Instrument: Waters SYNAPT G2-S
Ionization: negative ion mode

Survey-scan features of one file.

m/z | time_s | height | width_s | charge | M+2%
1119.540 | 393 | 1.3e4 | 5 | 1 | 28
515.254 | 393 | 7.1e3 | 5 | - | -
644.240 | 393 | 6.1e3 | 9 | 1 | 12
1187.527 | 393 | 5.5e3 | 6 | 1 | 32
515.440 | 393 | 5.0e3 | 5 | 1 | -
580.255 | 398 | 6.5e4 | 10 | 1 | -
648.242 | 398 | 1.1e4 | 6 | 1 | -
716.229 | 398 | 7.3e3 | 11 | 1 | -
313.119 | 399 | 5.1e3 | 4 | - | -
253.051 | 400 | 2.1e4 | 4 | 1 | -
498.288 | 401 | 2.4e4 | 5 | 1 | 9
512.268 | 403 | 1.1e6 | 10 | 1 | -
1047.522 | 403 | 6.5e3 | 10 | 1 | -
213.113 | 406 | 5.8e4 | 5 | 1 | -
281.101 | 406 | 1.8e4 | 5 | 1 | -
542.278 | 406 | 1.2e4 | 6 | 1 | 14
313.119 | 410 | 1.7e4 | 4 | 1 | 3
112.986 | 410 | 5.0e3 | 23 | - | -
496.273 | 411 | 2.1e4 | 5 | 1 | -
201.113 | 412 | 1.4e4 | 4 | 1 | -
223.095 | 412 | 1.2e4 | 4 | 1 | -
544.293 | 413 | 7.2e3 | 4 | 1 | -
252.088 | 415 | 7.4e3 | 4 | - | -
498.288 | 417 | 5.6e5 | 5 | 1 | 6
566.275 | 417 | 4.0e4 | 6 | 1 | 9
1035.558 | 418 | 1.3e4 | 5 | 1 | 29
1029.570 | 419 | 5.1e4 | 4 | 1 | 24
497.276 | 419 | 4.9e3 | 6 | - | -
514.283 | 420 | 1.2e7 | 5 | 1 | 7
1051.552 | 420 | 2.9e5 | 5 | 1 | 22
515.333 | 420 | 1.9e4 | 7 | 1 | -
1119.538 | 420 | 1.5e4 | 7 | 1 | 29
515.153 | 420 | 1.4e4 | 7 | 1 | -
515.378 | 420 | 1.3e4 | 6 | - | -
515.224 | 420 | 1.2e4 | 8 | - | -
515.251 | 420 | 8.6e3 | 5 | - | -
516.188 | 420 | 8.2e3 | 5 | - | -
515.102 | 420 | 7.2e3 | 5 | - | -
515.399 | 420 | 7.0e3 | 9 | - | -
515.073 | 420 | 6.6e3 | 5 | 3 | -
